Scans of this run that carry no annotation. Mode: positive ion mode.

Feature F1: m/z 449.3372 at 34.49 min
393.4699	100
432.4893	54
430.7018	47
421.4822	46
123.1075	40
392.8543	26
149.1717	25
193.2341	23
379.4370	19
404.4611	16
390.4159	14
305.2112	14
125.1370	13
376.4242	13
327.3860	12
402.4874	12
253.2239	11
388.6925	11

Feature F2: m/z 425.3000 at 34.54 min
369.3471	100
140.1570	26
341.3136	25
155.1860	21
141.1462	13
313.2533	11
369.9723	11
219.2773	9
397.4349	6
123.1329	5
325.3845	4
245.3020	4
301.3535	3
124.1418	3
281.2959	2
233.2055	2
368.3205	2

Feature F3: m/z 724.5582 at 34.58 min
630.5289	100
518.4047	18
195.0356	13
184.0728	7
604.5358	5
116.9677	4
255.1204	3
100.1117	3
227.2015	3
626.5216	3
255.2332	2
413.2419	2
713.9662	2
147.1204	2
371.0777	2
418.7110	2

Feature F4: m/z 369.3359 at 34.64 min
243.2288	100
339.4204	47
313.2827	42
149.1160	23
257.2452	11
295.3408	10
245.2969	9
283.3043	8
311.3869	7
309.3827	6
229.2646	5
314.1010	4
172.2090	3
149.8947	3
312.3140	3
130.1153	3

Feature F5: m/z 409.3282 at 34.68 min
353.3826	100
123.1560	8
354.3446	4
392.4166	2
151.0841	2
165.0858	2
125.1557	2

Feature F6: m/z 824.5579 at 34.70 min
806.8353	100
639.7310	79
765.8024	61
683.7747	37
807.7183	18
781.2332	17
739.7959	16
737.7021	13
712.8423	12
764.8345	11
764.0663	11
621.6890	10
762.5081	10
598.7767	9
726.8533	9
701.8424	9
788.7280	9
711.7103	9

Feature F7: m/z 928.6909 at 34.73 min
227.2498	100
227.9573	15
911.9100	10
359.4194	8
271.3300	5
911.0024	4

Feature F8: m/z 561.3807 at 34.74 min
543.6371	100
542.6765	28
516.6794	27
503.6720	21
505.4884	21
501.6930	17
525.7275	16
544.4521	13
515.6746	11
502.7564	8
517.7094	6
524.7209	5
519.6070	5
487.6558	4
487.0249	4
529.6199	4
459.7770	4
552.5053	4

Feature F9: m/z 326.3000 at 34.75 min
309.3601	100
229.1895	60
167.2130	52
285.2493	34
200.2470	20
194.0944	20

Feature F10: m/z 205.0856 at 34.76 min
149.1124	100
163.1659	55
187.1839	54
164.0412	18
188.2255	15
161.0443	10
146.1781	8
136.0318	5
162.1518	3
93.1163	3
111.0695	3

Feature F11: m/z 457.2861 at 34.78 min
401.4260	100
402.0525	10
385.4725	5
397.4814	5
328.3501	4
383.6799	4
399.7290	4
428.7843	3
409.3607	3
424.6582	3
421.5087	2
191.2200	2
368.7741	2

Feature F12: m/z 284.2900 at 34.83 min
225.2600	100
223.2297	72
226.2102	62
257.7093	59
202.0719	58
166.1202	47
138.0413	41
202.9466	40
242.3024	35
136.1487	31
167.2164	24
213.7519	20
190.2129	18

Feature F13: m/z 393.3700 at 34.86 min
376.4132	100
337.3990	42
281.3351	24
151.1711	15
109.0840	12
123.1601	9
165.1882	6
137.1413	6
149.1134	6
377.1548	6
225.2733	6
280.3501	5
295.3687	4
263.2035	4
150.1119	4
251.3023	4
221.2484	3
338.1186	2

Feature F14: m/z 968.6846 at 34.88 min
227.2002	100
283.2630	13
171.1377	13
111.0440	2

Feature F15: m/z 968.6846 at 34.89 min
227.2625	100
951.9851	20
227.9308	9
951.1080	6
359.4312	3
601.6973	3
284.2745	2
883.8682	2

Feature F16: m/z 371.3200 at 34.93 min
353.4357	100
259.2286	96
329.3253	34
335.4076	28
241.2197	25
129.1156	22
147.0089	14
259.8404	6
324.3937	5
315.3716	5
111.0880	4
354.1913	3
245.1600	3
203.2361	2
355.2068	2

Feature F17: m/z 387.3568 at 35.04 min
331.3994	100
219.2358	83
368.4529	69
329.3654	34
330.6533	25
233.2836	24
247.2889	23
327.3836	21
191.2441	19
342.8002	16
371.4070	13
175.1393	12
332.3409	12
151.1491	9
312.7819	9
220.1318	8
201.2203	8
260.3177	8

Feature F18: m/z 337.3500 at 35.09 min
151.1972	100
123.1321	68
291.3602	55
139.1248	37
127.0582	23
292.2659	22
321.2913	16

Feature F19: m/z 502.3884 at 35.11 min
485.4809	100
484.7518	13
446.3961	5
486.1299	4
445.5283	3
457.4534	2
483.5891	2

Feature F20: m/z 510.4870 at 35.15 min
492.5917	100
450.6625	27
447.6786	27
436.6972	20
475.6831	18
466.3300	9
356.6891	9
464.6842	7
478.5683	5
449.6967	5
394.6551	5
451.7681	4
463.7618	4
453.7004	4
468.1664	4
446.8418	3
380.6682	3
457.7111	3

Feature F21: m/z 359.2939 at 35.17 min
341.4112	100
215.1965	86
191.2064	52
149.0701	39
233.2453	36
303.3297	24
217.2669	17
219.1708	16
201.2270	15
259.3035	14
261.2252	14
342.3266	13
177.1813	13
301.3757	12
231.2182	12
205.2223	11
285.2993	11
187.1490	10

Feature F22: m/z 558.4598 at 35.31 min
502.3140	100
446.2516	46
304.2015	41
403.3525	30
446.3597	29
100.1111	21
428.3665	19
102.9127	18
316.8567	18
105.9161	17
128.0767	17
209.9926	15

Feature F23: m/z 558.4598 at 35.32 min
540.6282	100
541.5123	22
502.5274	10
513.5312	4
539.7417	4
501.6506	4
446.4586	4
495.6607	4
500.5447	3
523.6238	3
522.6811	2
304.3252	2
476.7532	2

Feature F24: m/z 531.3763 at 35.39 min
377.1874	100
433.2493	45
419.1974	45
475.2589	17
321.1248	10
227.0826	8
363.1342	5
269.0936	5
489.3112	4
123.1167	3
109.1009	2
325.1568	2

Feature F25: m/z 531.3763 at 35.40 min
475.4084	100
513.6543	10
476.0543	8
419.3422	6
489.4601	5

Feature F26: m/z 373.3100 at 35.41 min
355.4014	100
187.1605	59
311.3875	47
205.2325	34
317.3773	24
289.2704	20
201.1200	18
271.3186	17
149.1929	16
219.2718	15
357.2298	15
229.1976	14
261.2521	13
356.3428	13
233.2907	12
191.1490	11
313.3830	10
345.3856	7

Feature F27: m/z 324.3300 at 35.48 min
307.3679	100
198.2403	10
86.1027	8
278.7230	7
212.2369	5
283.1685	4
149.1379	4
155.0891	3
315.9231	3
137.1627	3
265.2761	2
110.1205	2

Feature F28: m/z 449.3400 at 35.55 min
389.4808	100
393.3290	67
430.5226	27
391.4789	23
432.5221	21
193.2195	15
151.1791	14
376.4652	12
305.3626	11
109.1383	10
365.4123	10
333.4119	7
253.2865	7
207.2455	6
179.2197	6
139.0431	5
325.3786	5
263.3286	5

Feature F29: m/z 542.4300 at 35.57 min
341.4188	100
342.4125	32
423.5080	4
284.3197	4
301.3765	4
367.4271	2
283.3430	2
123.0986	2
300.3537	2
524.6498	2

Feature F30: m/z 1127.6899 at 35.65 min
1109.6157	100
707.4317	78
1074.8103	67
1092.2363	65
965.7340	60
1084.4006	58
1016.1392	52
1044.0159	49
1110.2316	46
834.0248	43
450.2471	40
716.7369	39
781.6125	37
1024.9630	32
675.2499	31
941.1691	31
803.6106	31
848.6204	29

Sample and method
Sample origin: Homo sapiens
Instrument: LTQ Orbitrap Velos
Run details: material: primary human airway epithelial cells; treatment: icMERS-CoV infection; method: lipidomics LC-MS/MS positive mode, HSS T3 column, LTQ Orbitrap Velos; time: 24 h
Data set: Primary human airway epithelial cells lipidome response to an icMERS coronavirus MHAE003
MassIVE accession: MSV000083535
